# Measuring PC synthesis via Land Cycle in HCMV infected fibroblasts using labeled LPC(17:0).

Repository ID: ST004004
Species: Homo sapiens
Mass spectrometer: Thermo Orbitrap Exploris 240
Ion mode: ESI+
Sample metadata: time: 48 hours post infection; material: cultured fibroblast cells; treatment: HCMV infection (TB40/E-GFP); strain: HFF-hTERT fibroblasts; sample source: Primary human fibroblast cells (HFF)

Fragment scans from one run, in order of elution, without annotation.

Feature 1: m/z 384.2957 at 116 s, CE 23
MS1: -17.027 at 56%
        Mass          int
     82.9932            4
    147.8264            4
    149.0238           10
    175.0393           10
    179.0197            4
    193.0495          100
    198.9336            4
    341.0648           53
    341.0864            4
    359.0761           99

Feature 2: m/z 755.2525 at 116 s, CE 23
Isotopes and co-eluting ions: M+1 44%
        Mass          int
     96.9964           20
    128.9446           19
    203.0708           20
    250.9079           21
    267.1686           22
    292.8921           21
    349.1231           25
    494.7581           22
    639.1055          100

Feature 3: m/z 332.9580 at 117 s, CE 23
        Mass          int
     68.9470            2
    275.0059            3
    276.9860           12
    291.0016           22
    294.9947            2
    302.9884            2
    305.0171            7
    309.0130            3
    314.7117            3
    318.9427            6
    332.9580          100

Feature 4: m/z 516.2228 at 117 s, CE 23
        Mass          int
     73.0179           37
    132.1646           39
    327.8547           38
    484.9186          100

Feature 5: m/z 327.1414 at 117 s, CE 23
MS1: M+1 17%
        Mass          int
    271.0789            2
    327.1413          100

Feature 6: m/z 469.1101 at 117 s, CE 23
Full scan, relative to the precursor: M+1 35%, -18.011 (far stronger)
        Mass          int
     62.9976            1
     75.0262            2
    103.0754            1
    131.0507            1
    154.8691            1
    175.9095            2
    183.0378            1
    222.0724            1
    223.7450            2
    320.7181            1
    469.1103          100

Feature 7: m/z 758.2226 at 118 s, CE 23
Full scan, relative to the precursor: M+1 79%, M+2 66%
        Mass          int
     80.9477            5
     96.8790            6
    149.0451           12
    167.0559            6
    181.1057            4
    202.0657            8
    221.0847           16
    225.0436            8
    239.0954           21
    281.0507           41
    281.0675            6
    295.1042           10
    299.0619          100
    341.0196           11
    349.1231           14
    355.0699           48
    359.0282           34
    369.1204            6
    379.3383            4
    415.0359           42
    415.8364            5
    416.7862            5
    429.0888           70
    452.5077            4
    503.1072           60
    534.4726            5
    640.1140            5
    758.2242            7

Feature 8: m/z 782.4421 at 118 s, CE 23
        Mass          int
    220.8258            7
    254.8248           10
    256.8219           23
    312.7832           12
    314.7798           14
    370.7426            9
    372.7387           27
    374.7349           24
    376.7309            8
    377.0157            7
    428.7016           18
    430.6966           57
    432.6942          100
    434.6928           18
    488.6558           28
    490.6529           69
    528.8862            9
    546.6143           15
    548.6117           65
    550.6082           44
    606.5686           38
    608.5669           19
    664.5314           10

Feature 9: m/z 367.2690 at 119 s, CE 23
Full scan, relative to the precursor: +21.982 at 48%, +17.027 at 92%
        Mass          int
     57.9954           19
     59.0493           38
     63.9914           22
     75.0246           26
     80.9479           37
     85.9949           24
     90.9294           22
    101.0676           20
    160.0427          100
    181.7921           21
    186.0593           24
    334.9566           74
    335.1058           51
    340.3555           21

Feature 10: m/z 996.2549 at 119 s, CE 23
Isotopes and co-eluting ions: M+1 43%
        Mass          int
    149.0236            9
    193.0495          100
    237.0758           58
    286.9789            5
    385.0918           85
    429.1174           40
    451.0995            7
    453.4918            5
    533.1067            6
    577.1335           83
    621.1600           42
    622.1602            5
    725.1525            7
    769.1750           69
    770.1798            5
    813.2018           31
    832.9127            5
    917.1915           19
    951.8900            4
    961.2191           74
    962.2230            7

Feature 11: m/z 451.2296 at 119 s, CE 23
        Mass          int
    451.0995          100

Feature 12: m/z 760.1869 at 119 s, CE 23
        Mass          int
     80.9480           11
    149.0234           24
    172.2231           11
    193.0495          100
    221.0849           17
    239.0956           17
    281.0516           33
    282.0504           14
    299.0615           68
    300.0630           29
    301.0604           18
    349.1243           16
    355.0701           39
    356.0704           11
    357.0677           23
    359.0291           18
    360.0299           15
    385.0919           58
    397.6625           12
    415.0385           32
    416.0378           16
    417.0357           37
    429.0887           33
    430.0892           29
    431.0874           45
    505.1050           50
    577.1337           46
    725.1471           24

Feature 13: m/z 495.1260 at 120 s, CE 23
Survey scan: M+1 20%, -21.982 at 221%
        Mass          int
    495.1259          100

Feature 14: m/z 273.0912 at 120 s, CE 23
        Mass          int
     54.9756            1
     69.9256            1
    134.9145            1
    137.0942            1
    172.9202            1
    190.7746            1
    260.9913            6
    273.0910          100

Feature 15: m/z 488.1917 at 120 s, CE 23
        Mass          int
    109.1388          100
    161.0861           79
    173.9597           79
    254.8239           85
    387.2222           81
    470.7117           78
    476.4900           80

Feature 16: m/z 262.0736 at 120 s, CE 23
        Mass          int
    112.1247            3
    125.0485            3
    176.0041            3
    237.9927            3
    262.0737          100

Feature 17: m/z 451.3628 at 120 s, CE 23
        Mass          int
    451.0995          100
    451.2275            1

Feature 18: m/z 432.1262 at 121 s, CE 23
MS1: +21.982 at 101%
        Mass          int
     54.0618            1
     75.0314            1
     80.9478            2
     82.9449            2
    115.9182            1
    267.1170            1
    335.6732            1
    387.0977            2
    388.1012            8
    392.4246            1
    432.1267          100

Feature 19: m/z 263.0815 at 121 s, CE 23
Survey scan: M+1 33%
        Mass          int
    248.9548            1
    263.0815          100

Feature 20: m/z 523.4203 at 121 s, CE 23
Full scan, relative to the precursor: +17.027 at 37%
        Mass          int
    116.0527           32
    273.1329           36
    349.1228          100
    394.8586           37

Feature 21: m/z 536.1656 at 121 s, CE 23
        Mass          int
     64.0420           19
    240.7746           17
    251.9086           16
    281.0516           35
    299.0616          100
    302.8373           17
    386.3587           17
    415.0383           22
    503.1057           27
    536.1633           20

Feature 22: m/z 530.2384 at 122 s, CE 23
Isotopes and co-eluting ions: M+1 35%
        Mass          int
     85.0282           31
    102.1278           38
    150.1209           30
    180.0592           28
    235.2076           30
    257.0230           31
    259.0202           36
    330.8259           32
    377.8585           32
    498.9337          100

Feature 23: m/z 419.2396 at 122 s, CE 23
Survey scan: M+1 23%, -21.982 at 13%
        Mass          int
    419.2401          100

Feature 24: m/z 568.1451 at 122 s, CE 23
        Mass          int
     61.0592           85
    177.8373           87
    249.2203           76
    279.6926          100

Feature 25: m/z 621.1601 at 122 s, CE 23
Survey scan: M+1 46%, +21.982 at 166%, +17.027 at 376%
        Mass          int
    134.1406            6
    146.1857            7
    149.0029            6
    149.0234           32
    151.0864            8
    160.0461            7
    163.8141            7
    185.0488            6
    193.0498           95
    194.0532           38
    237.0759           15
    328.6901            7
    356.4144            6
    375.8898            7
    410.2305            7
    423.6754            7
    516.3666            7
    534.1068            8
    577.1313           10
    578.1368          100
    578.4267            8
    621.1595           33

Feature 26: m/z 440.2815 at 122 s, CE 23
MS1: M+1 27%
        Mass          int
    149.0600            3
    310.1334            4
    311.1296          100
    425.9502            4
    426.9507            2
    440.2811           11

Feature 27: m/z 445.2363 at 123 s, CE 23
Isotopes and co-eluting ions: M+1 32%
        Mass          int
    359.0284            1
    445.2367          100

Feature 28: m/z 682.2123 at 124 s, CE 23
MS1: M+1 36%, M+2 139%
        Mass          int
    103.9087            5
    166.8697            5
    193.0491            5
    226.9890            6
    428.7248            5
    621.1620            7
    665.1859          100

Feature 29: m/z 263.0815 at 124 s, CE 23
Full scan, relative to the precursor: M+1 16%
        Mass          int
    114.9015           27
    148.0761           28
    188.1298           29
    263.0814          100

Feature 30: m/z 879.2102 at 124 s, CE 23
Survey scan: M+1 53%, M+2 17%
        Mass          int
     95.0999            9
    123.8404           11
    239.0346           10
    349.1246           12
    375.9457           10
    395.3178           11
    420.2093           10
    451.1024           27
    528.1484           11
    748.8528           10
    867.1187           10
    879.2057          100

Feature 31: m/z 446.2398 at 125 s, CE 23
        Mass          int
     55.4620            5
     57.1477            6
     62.3123            5
     76.7600            5
     94.7311            6
    124.7537            6
    135.2867            5
    144.9534            6
    170.9381            7
    333.4238            6
    446.2398          100

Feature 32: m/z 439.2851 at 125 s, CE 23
        Mass          int
    125.9670            3
    310.1332          100
    311.1289           31
    342.9969            3
    386.3952            4
    424.9504           42
    425.9517            8
    434.3327            4
    439.2844           12

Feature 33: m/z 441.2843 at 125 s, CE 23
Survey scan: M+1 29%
        Mass          int
    218.1783            6
    276.8340            6
    311.1297           74
    312.1331          100
    426.9481            7
    441.2869           24

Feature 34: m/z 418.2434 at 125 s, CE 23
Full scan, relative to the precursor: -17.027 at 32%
        Mass          int
     50.0146           76
     50.9206           73
     69.9037           80
     80.9480          100
     87.9426           74
    158.9602           79
    168.1595           71
    198.1757           92
    359.3151           80

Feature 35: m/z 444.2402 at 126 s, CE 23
        Mass          int
     58.0855            1
    122.0147            1
    199.9972            1
    226.0985            1
    444.2404          100

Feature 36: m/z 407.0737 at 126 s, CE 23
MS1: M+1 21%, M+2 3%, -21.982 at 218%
        Mass          int
    407.0737          100

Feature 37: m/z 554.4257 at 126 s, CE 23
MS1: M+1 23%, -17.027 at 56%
        Mass          int
     64.0786           83
     87.9199           78
    103.8711          100
    303.9482           84
    366.3185           77
    496.1895           86

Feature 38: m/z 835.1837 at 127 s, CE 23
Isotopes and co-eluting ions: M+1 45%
        Mass          int
    115.0857           49
    216.1036           45
    247.7272           42
    284.0024           46
    309.9395           60
    355.0705          100
    357.0673           68
    371.3405           51
    451.1024           55

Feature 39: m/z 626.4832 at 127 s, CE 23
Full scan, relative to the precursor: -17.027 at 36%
        Mass          int
     68.0118           85
     80.0892           93
    109.8647           85
    126.1344           85
    142.8162           92
    244.9855           87
    493.0481          100

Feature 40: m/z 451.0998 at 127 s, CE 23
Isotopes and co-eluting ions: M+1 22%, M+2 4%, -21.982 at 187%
        Mass          int
    451.0995          100

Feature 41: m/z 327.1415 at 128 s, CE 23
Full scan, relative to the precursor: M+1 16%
        Mass          int
    271.0789            2
    327.1413          100

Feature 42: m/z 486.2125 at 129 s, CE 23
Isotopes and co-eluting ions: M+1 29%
        Mass          int
     59.0492           73
    286.7208          100
    375.4394           82
    384.9729           97
    429.9310           92
    446.7992           80
    448.9151           94

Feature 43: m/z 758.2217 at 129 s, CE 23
        Mass          int
    149.0452           13
    167.0560           11
    195.2103            4
    221.0847           19
    225.0432            8
    237.9185            4
    239.0958           18
    281.0509           29
    295.1037           11
    299.0616          100
    341.0184            9
    355.0700           43
    359.0281           36
    415.0362           52
    429.0889           60
    503.1066           66
    721.7881            5

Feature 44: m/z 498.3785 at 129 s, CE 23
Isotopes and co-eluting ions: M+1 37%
        Mass          int
     81.9877           45
    115.0753          100
    117.0910           69
    224.9632           47
    262.2601           47
    316.0713           52
    329.0103           46
    495.3336           52

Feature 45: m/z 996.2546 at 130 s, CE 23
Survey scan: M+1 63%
        Mass          int
    122.9334            5
    149.0238           13
    193.0495          100
    202.1170            6
    237.0756           53
    385.0919           70
    429.1184           50
    577.1331           76
    599.1143           30
    600.1210           11
    621.1608           35
    769.1768           68
    813.1998           27
    917.1901           10
    961.2211           78

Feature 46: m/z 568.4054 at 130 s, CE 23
        Mass          int
    111.0147           86
    126.9271           94
    381.2276          100
    532.0953          100

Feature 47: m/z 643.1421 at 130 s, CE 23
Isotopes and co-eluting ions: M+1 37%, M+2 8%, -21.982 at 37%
        Mass          int
    643.1416          100

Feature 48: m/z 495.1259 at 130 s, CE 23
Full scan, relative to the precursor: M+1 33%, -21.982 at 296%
        Mass          int
    175.0700            1
    495.1259          100

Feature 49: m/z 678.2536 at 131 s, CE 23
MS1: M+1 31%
        Mass          int
     80.6329           89
     85.3685           86
     91.2150           83
    106.4450           90
    108.2886           71
    127.5714           94
    135.2670           78
    139.0778          100
    214.5176           95
    255.9437           94
    340.6427           85
    582.4221           92

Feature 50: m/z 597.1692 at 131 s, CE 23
        Mass          int
     70.9498            2
    186.8420            2
    217.9998            2
    577.2253            3
    579.1403            8
    580.1424          100

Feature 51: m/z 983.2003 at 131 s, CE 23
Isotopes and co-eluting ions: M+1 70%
        Mass          int
    142.9164           12
    199.8875           13
    218.8298           11
    349.1246           23
    407.0774           17
    456.4162           13
    599.1152          100
    600.1197           37
    610.3760           12
